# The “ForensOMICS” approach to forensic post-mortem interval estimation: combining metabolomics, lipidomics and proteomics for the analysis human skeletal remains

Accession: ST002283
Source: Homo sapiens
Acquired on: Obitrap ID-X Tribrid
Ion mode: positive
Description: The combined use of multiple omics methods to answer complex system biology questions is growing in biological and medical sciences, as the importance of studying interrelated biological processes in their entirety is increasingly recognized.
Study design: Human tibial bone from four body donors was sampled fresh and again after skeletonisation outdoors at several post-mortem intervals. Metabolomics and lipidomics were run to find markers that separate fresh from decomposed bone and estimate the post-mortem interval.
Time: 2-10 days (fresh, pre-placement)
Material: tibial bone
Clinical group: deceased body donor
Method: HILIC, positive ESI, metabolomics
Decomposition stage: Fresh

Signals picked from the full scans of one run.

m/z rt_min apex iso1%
753.470 8.02 6.8e4 -
599.378 8.02 6.5e4 56
548.392 8.02 6.4e4 -
904.691 8.02 6.4e4 -
775.482 8.02 6.4e4 -
508.659 8.02 6.2e4 -
709.444 8.02 6.0e4 61
816.638 8.02 5.8e4 39
799.556 8.02 5.6e4 75
491.373 8.02 5.4e4 -
460.311 8.02 5.1e4 -
416.225 8.02 5.1e4 -
948.717 8.02 5.0e4 60
563.067 8.02 4.9e4 -
696.436 8.02 4.8e4 -
118.086 8.03 3.3e5 -
476.306 8.03 2.0e5 -
159.112 8.03 1.2e5 -
623.451 8.03 1.2e5 84
791.558 8.03 9.3e4 54
229.154 8.03 8.4e4 -
665.418 8.03 7.0e4 92
643.405 8.03 6.8e4 -
652.410 8.03 6.8e4 -
579.927 8.03 6.6e4 -
372.259 8.03 6.3e4 -
328.232 8.03 5.9e4 -
537.675 8.03 5.3e4 -
860.665 8.03 4.8e4 -
140.081 8.04 1.3e5 -
123.055 8.04 9.1e4 -
184.985 8.04 8.8e4 -
493.984 8.04 6.0e4 -
523.000 8.04 6.0e4 -
684.560 8.04 5.9e4 -
594.444 8.04 5.7e4 -
668.480 8.04 5.2e4 -
112.895 8.06 2.8e5 -
297.132 8.06 1.0e5 -
264.844 8.06 1.0e5 -
114.893 8.06 8.1e4 -
691.958 8.07 6.6e4 43
648.433 8.07 5.6e4 -
280.818 8.08 1.8e5 -
534.699 8.08 1.1e5 -
282.815 8.08 9.7e4 -
448.741 8.08 8.3e4 -
669.945 8.08 7.3e4 -
713.971 8.08 6.7e4 -
700.624 8.08 6.1e4 -
702.621 8.08 5.9e4 -
603.905 8.08 5.6e4 -
618.660 8.08 5.2e4 -
532.701 8.09 1.3e5 -
277.104 8.09 1.1e5 -
768.461 8.09 6.4e4 -
450.738 8.09 5.8e4 -
868.547 8.09 5.1e4 -
636.383 8.10 7.2e4 -
614.872 8.10 5.4e4 -
548.331 8.10 5.1e4 74
870.543 8.10 5.0e4 -
313.852 8.11 1.2e5 -
585.287 8.11 9.1e4 -
702.422 8.11 8.3e4 70
622.367 8.11 5.7e4 38
721.968 8.11 5.2e4 -
784.585 8.11 5.1e4 -
254.160 8.12 3.4e5 10
628.689 8.12 2.5e5 8
124.922 8.12 2.3e5 -
374.808 8.12 1.6e5 -
798.610 8.12 9.8e4 -
294.843 8.12 8.4e4 -
462.766 8.12 7.6e4 -
422.143 8.12 6.7e4 -
376.807 8.12 6.2e4 -
786.583 8.12 5.5e4 -
878.574 8.13 3.2e5 27
962.536 8.13 2.7e5 39
546.727 8.13 1.5e5 -
233.078 8.13 1.4e5 -
966.533 8.13 1.2e5 -
409.920 8.13 1.1e5 -
724.435 8.13 1.1e5 60
658.396 8.13 1.1e5 55
882.571 8.13 1.0e5 -
146.105 8.13 1.0e5 -
592.357 8.13 9.1e4 61
680.409 8.13 8.9e4 122
714.649 8.13 8.5e4 -
746.448 8.13 8.0e4 54
666.393 8.13 7.6e4 50
644.380 8.13 7.4e4 -
614.370 8.13 7.3e4 -
647.931 8.13 7.3e4 50
769.462 8.13 7.0e4 -
922.553 8.13 6.7e4 51
714.472 8.13 6.3e4 -
636.885 8.13 6.2e4 62
688.406 8.13 5.5e4 71
183.064 8.13 5.4e4 -
686.347 8.13 5.4e4 -
633.916 8.13 5.2e4 53
661.803 8.13 4.8e4 -
626.691 8.13 3.7e5 -
183.052 8.13 9.4e4 -
778.639 8.14 9.4e4 -
921.554 8.14 5.7e4 -
946.561 8.14 5.7e4 -
735.984 8.14 5.1e4 60
630.688 8.14 5.0e4 -
864.599 8.16 5.1e4 -
610.717 8.17 9.1e4 -
694.678 8.17 7.8e4 -
862.600 8.17 7.5e4 -
780.638 8.17 6.8e4 -
528.754 8.17 6.6e4 -
397.813 8.17 6.0e4 -
948.560 8.17 5.3e4 -
696.677 8.17 5.2e4 -
612.715 8.17 5.1e4 -
526.756 8.18 1.5e5 -
442.795 8.18 1.0e5 -
581.892 8.18 6.7e4 55
280.105 8.19 2.7e5 -
409.183 8.19 1.9e5 18
453.209 8.19 1.8e5 23
188.070 8.19 1.8e5 12
365.157 8.19 1.7e5 18
321.130 8.19 1.2e5 -
205.097 8.19 1.1e5 -
541.261 8.19 1.1e5 -
281.008 8.19 7.7e4 -
629.313 8.19 6.8e4 -
358.834 8.19 6.7e4 -
625.918 8.19 6.7e4 37
746.950 8.19 6.0e4 -
768.963 8.19 5.2e4 -
242.149 8.20 2.2e5 11
670.446 8.20 5.1e4 -
274.873 8.21 2.2e5 -
173.461 8.21 7.9e4 -
510.782 8.21 6.2e4 -
276.871 8.21 4.9e4 -
264.844 8.22 7.2e4 -
190.911 8.22 6.4e4 -
497.235 8.23 1.8e5 24
172.144 8.23 1.4e5 -
427.197 8.23 5.5e4 -
368.169 8.23 5.4e4 -
297.132 8.23 5.2e4 -
494.811 8.23 5.0e4 -
578.077 8.23 4.9e4 64
327.106 8.23 4.9e4 -
414.198 8.24 8.1e4 -
305.171 8.24 7.4e4 -
326.377 8.24 6.8e4 -
708.362 8.24 6.0e4 -
653.324 8.24 5.5e4 -
482.243 8.24 4.9e4 -
203.138 8.26 3.1e5 8
410.203 8.26 1.5e5 -
258.899 8.26 6.4e4 -
596.711 8.26 4.9e4 -
519.195 8.26 4.9e4 -
481.240 8.27 1.4e5 -
667.979 8.28 1.1e5 -
712.005 8.28 1.1e5 -
410.251 8.28 5.7e4 -
126.055 8.29 2.1e5 -
313.197 8.29 1.4e5 -
169.097 8.29 4.9e4 -
186.123 8.30 3.7e5 13
144.982 8.30 1.7e5 -
131.118 8.32 1.5e5 -
286.175 8.33 2.1e5 13
114.091 8.33 8.9e4 -
216.134 8.33 1.3e5 -
141.077 8.33 8.9e4 -
301.197 8.33 7.7e4 -
126.055 8.34 2.2e5 -
242.160 8.34 1.8e5 14
557.412 8.34 1.2e5 -
329.145 8.34 7.8e4 -
858.098 8.34 5.7e4 -
599.378 8.34 5.1e4 58
254.160 8.35 1.4e5 -
320.171 8.35 5.0e4 -
371.228 8.35 4.8e4 -
106.086 8.36 6.8e4 -
345.213 8.37 1.0e5 -
857.597 8.37 5.8e4 -
577.743 8.37 5.6e4 -
342.213 8.37 5.5e4 -
860.664 8.37 5.3e4 -
202.154 8.37 5.2e4 -
766.408 8.37 5.0e4 62
216.145 8.40 1.0e5 -
118.090 8.41 1.8e5 -
139.987 8.41 7.1e4 -
156.042 8.41 4.9e4 -
491.373 8.42 5.9e4 -
306.892 8.43 6.8e4 -
176.139 8.43 6.2e4 -
552.351 8.43 5.5e4 -
184.985 8.44 1.2e5 -
140.068 8.44 1.0e5 -
441.209 8.45 3.4e5 23
637.467 8.45 3.3e5 65
615.454 8.45 3.3e5 -
703.506 8.45 3.0e5 73
593.441 8.45 2.6e5 26
432.280 8.45 2.5e5 -
659.981 8.45 2.4e5 45
681.994 8.45 2.4e5 -
725.519 8.45 2.2e5 100
571.427 8.45 2.1e5 80
476.306 8.45 2.1e5 -
769.545 8.45 1.9e5 105
527.402 8.45 1.7e5 43
623.451 8.45 1.7e5 74
748.034 8.45 1.7e5 -
579.425 8.45 1.6e5 20
344.227 8.45 1.5e5 -
667.477 8.45 1.5e5 33
755.530 8.45 1.5e5 -
645.464 8.45 1.5e5 -
601.438 8.45 1.4e5 84
564.357 8.45 1.4e5 -
271.176 8.45 1.4e5 -
689.490 8.45 1.3e5 -
400.182 8.45 1.3e5 -
733.516 8.45 1.2e5 73
226.154 8.45 1.2e5 -
537.675 8.45 1.1e5 -
608.384 8.45 1.1e5 32
652.410 8.45 1.0e5 44
505.890 8.45 9.8e4 -
814.072 8.45 9.4e4 -
463.191 8.45 9.4e4 23
328.232 8.45 8.9e4 -
535.901 8.45 8.7e4 -
687.430 8.45 8.4e4 35
705.011 8.45 8.1e4 -
792.562 8.45 8.1e4 -
621.391 8.45 7.8e4 55
835.584 8.45 7.6e4 71
557.913 8.45 7.5e4 63
173.462 8.45 6.5e4 -
753.470 8.45 6.4e4 -
712.507 8.45 6.3e4 -
130.086 8.45 5.9e4 -
816.639 8.45 5.5e4 -
797.496 8.45 5.5e4 -
577.867 8.45 5.4e4 -
684.560 8.45 5.1e4 -
740.463 8.45 5.1e4 -
489.314 8.45 4.9e4 -
682.496 8.46 8.9e4 -
567.026 8.46 6.0e4 117
904.691 8.46 5.7e4 -
523.334 8.46 5.1e4 68
140.995 8.46 4.9e4 -
354.213 8.47 1.3e5 -
548.727 8.47 5.2e4 65
200.114 8.48 6.8e4 -
791.558 8.49 1.5e5 -
173.460 8.49 8.1e4 -
240.180 8.49 4.9e4 -
127.086 8.49 4.8e4 -
426.198 8.50 6.0e4 -
643.906 8.50 5.5e4 -
337.186 8.51 6.9e4 -
200.139 8.52 1.9e5 -
512.245 8.53 7.7e4 26
244.165 8.54 5.7e4 -
296.951 8.54 5.0e4 -
413.250 8.55 5.8e4 -
609.297 8.56 9.1e4 -
631.279 8.56 5.2e4 -
538.261 8.57 1.1e5 34
345.144 8.59 1.2e5 19
616.457 8.59 8.4e4 -
313.197 8.59 6.7e4 -
560.242 8.59 4.9e4 44
521.334 8.59 4.8e4 -
505.389 8.59 1.0e5 -
583.282 8.59 9.3e4 38
186.112 8.59 6.0e4 -
285.191 8.59 5.6e4 -
493.983 8.59 4.8e4 -
144.102 8.60 2.1e5 -
173.460 8.60 2.0e5 -
689.992 8.62 1.1e5 56
428.249 8.62 4.9e4 -
659.480 8.62 3.5e5 -
681.492 8.62 3.0e5 -
615.955 8.62 2.5e5 -
747.532 8.62 2.4e5 41
593.942 8.62 1.9e5 14
549.414 8.62 1.7e5 74
711.503 8.62 1.6e5 -
704.509 8.62 1.3e5 -
103.039 8.62 1.3e5 -
161.531 8.62 1.3e5 -
535.399 8.62 1.2e5 -
313.186 8.62 1.1e5 -
579.927 8.62 1.1e5 -
777.543 8.62 9.8e4 67
756.031 8.62 9.8e4 53
770.548 8.62 9.7e4 -
643.404 8.62 9.4e4 -
731.457 8.62 8.9e4 95
522.999 8.62 8.9e4 -
538.009 8.62 8.4e4 58
441.208 8.62 8.1e4 -
709.443 8.62 7.7e4 -
300.201 8.62 7.2e4 -
508.325 8.62 6.4e4 -
799.555 8.62 6.3e4 66
445.288 8.62 6.1e4 -
533.717 8.62 6.0e4 91
753.971 8.62 5.6e4 -
821.568 8.62 5.1e4 -
528.405 8.62 5.1e4 -
772.613 8.62 4.9e4 -
814.574 8.62 4.9e4 -
539.048 8.62 4.8e4 -
520.331 8.63 1.9e5 -
342.213 8.63 1.4e5 18
283.174 8.63 1.1e5 -
665.417 8.63 1.1e5 -
215.138 8.63 7.1e4 -
230.151 8.63 6.4e4 -
734.519 8.63 6.2e4 -
323.217 8.63 5.6e4 -
948.716 8.63 5.5e4 62
460.311 8.63 5.1e4 -
687.932 8.63 4.9e4 -
433.283 8.63 4.8e4 -
173.462 8.64 2.2e5 -
162.695 8.64 1.7e5 -
161.532 8.64 1.5e5 -
416.285 8.64 8.6e4 -
537.265 8.64 6.0e4 -
582.035 8.64 5.4e4 -
401.262 8.64 4.9e4 -
513.386 8.65 7.5e4 74
552.685 8.65 5.5e4 -
162.106 8.66 3.7e5 -
163.109 8.66 3.0e5 -
162.085 8.66 2.3e5 -
184.094 8.66 2.3e5 -
103.039 8.66 1.4e5 -
162.125 8.66 1.1e5 -
162.092 8.66 8.1e4 -
155.092 8.66 7.4e4 -
548.392 8.66 7.4e4 -
592.752 8.66 6.7e4 -
327.201 8.66 6.3e4 -
665.919 8.66 6.0e4 -
277.126 8.66 4.9e4 -
145.097 8.67 3.5e5 -
388.254 8.67 2.2e5 24
189.123 8.67 1.9e5 -
192.138 8.67 1.1e5 -
645.966 8.67 1.1e5 74
229.143 8.67 1.0e5 -
162.127 8.67 9.1e4 -
271.176 8.67 7.7e4 -
138.066 8.67 7.3e4 -
578.077 8.67 7.3e4 -
481.287 8.67 7.3e4 -
525.302 8.67 5.9e4 -
920.684 8.67 5.2e4 -
100.075 8.67 5.1e4 -
813.571 8.68 1.0e5 -
690.493 8.69 5.8e4 -
385.171 8.70 1.6e5 22
117.102 8.70 1.3e5 -
284.206 8.70 6.0e4 -
728.586 8.70 5.1e4 -
113.107 8.71 2.5e5 -
115.086 8.71 6.0e4 -
320.171 8.73 2.1e5 22
792.059 8.73 1.2e5 -
383.228 8.73 8.0e4 -
328.197 8.73 7.9e4 -
372.259 8.73 7.3e4 -
538.261 8.73 6.2e4 38
125.986 8.74 8.8e4 -
169.169 8.74 7.6e4 -
779.449 8.74 6.7e4 -
499.287 8.74 5.8e4 -
992.742 8.74 5.4e4 53
339.202 8.75 1.6e5 -
356.228 8.75 6.7e4 20
138.055 8.78 3.6e5 7
425.250 8.78 7.5e4 26
